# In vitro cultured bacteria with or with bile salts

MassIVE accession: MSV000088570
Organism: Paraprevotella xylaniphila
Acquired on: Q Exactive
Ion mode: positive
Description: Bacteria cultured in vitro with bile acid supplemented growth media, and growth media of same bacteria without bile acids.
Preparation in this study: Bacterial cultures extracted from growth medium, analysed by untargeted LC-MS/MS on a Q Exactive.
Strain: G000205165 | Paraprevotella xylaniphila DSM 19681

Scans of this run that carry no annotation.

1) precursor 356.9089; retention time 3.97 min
90.9767:100, 220.9346:46, 288.9223:26, 202.1054:7
96.9218:7, 148.1374:7, 247.2536:7, 75.9580:6
51.0618:6, 210.0286:6, 79.9815:6, 57.0794:6
64.8891:6, 58.0220:5, 50.9422:5

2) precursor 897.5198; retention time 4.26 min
80.9480:100, 489.2354:16, 82.9450:10, 453.2582:10
490.2398:4, 491.2339:2, 431.2774:2, 454.2609:2
91.8891:1

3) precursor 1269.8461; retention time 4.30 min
453.2588:100, 454.2630:22, 91.8898:20, 1232.3314:8
1201.0352:8, 998.5270:8, 483.2554:7, 554.4022:7
1082.2977:7, 887.1504:7, 1234.0630:6, 866.6440:6
518.5746:6, 261.9885:6, 1157.2506:6, 690.4503:6
831.7528:6, 694.5743:6

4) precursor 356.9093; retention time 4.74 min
90.9766:100, 220.9346:76, 288.9214:28, 348.9944:7
239.0210:6, 82.9452:6, 81.0758:6, 258.8923:6
76.8745:6, 84.0806:6, 57.0294:6, 53.0081:5
61.8924:5, 50.9344:5, 76.8719:5, 65.9706:5

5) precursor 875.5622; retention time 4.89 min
437.2639:100, 438.2664:29, 90.9767:24, 323.4000:8
549.5096:8, 303.1423:8, 351.8127:7, 157.0822:7
492.1519:7, 179.0504:7, 155.0680:7, 259.1571:7

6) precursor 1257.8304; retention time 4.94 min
80.9480:100, 473.2402:33, 474.2427:11, 437.2651:9
91.8893:8, 82.9452:7, 966.7133:3, 727.8522:3
395.3198:3, 521.5490:3, 836.6066:3, 584.9907:3
200.7973:2, 133.0182:2, 147.0684:2, 54.9799:2
61.9311:2, 50.9685:2

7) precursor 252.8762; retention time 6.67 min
184.8892:100, 185.8892:12, 69.0702:5, 212.2376:5
83.0856:4, 97.1010:2, 91.8896:2, 60.0449:2
117.9991:2, 87.0440:2, 55.0547:2, 217.8874:2
76.9831:2, 227.2306:2, 74.0286:2, 57.0873:2
55.0104:1

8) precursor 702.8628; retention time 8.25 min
226.9514:100, 158.9641:67, 90.9766:57, 362.9262:11
227.9555:4, 242.9257:4, 282.2433:3, 326.8420:3
552.6469:3, 537.9911:3, 296.2993:3, 127.1442:3
64.9394:3

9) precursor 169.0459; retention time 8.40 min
146.0301:100, 118.0351:50, 84.9598:34, 128.0195:33
88.9526:27, 136.0459:22, 86.9558:17, 164.0405:14
147.0312:11, 147.0254:8, 86.9640:8, 148.0276:8
102.9704:7, 85.9632:7, 100.0244:6, 126.9724:6
119.0304:5, 109.0649:4

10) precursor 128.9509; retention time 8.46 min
87.0041:100, 113.9638:73, 96.0093:10, 77.9989:10
86.0065:7, 111.9685:5, 84.0445:5, 112.9669:3
88.9526:2, 84.0809:2, 85.0069:1, 98.0135:1
72.9372:1
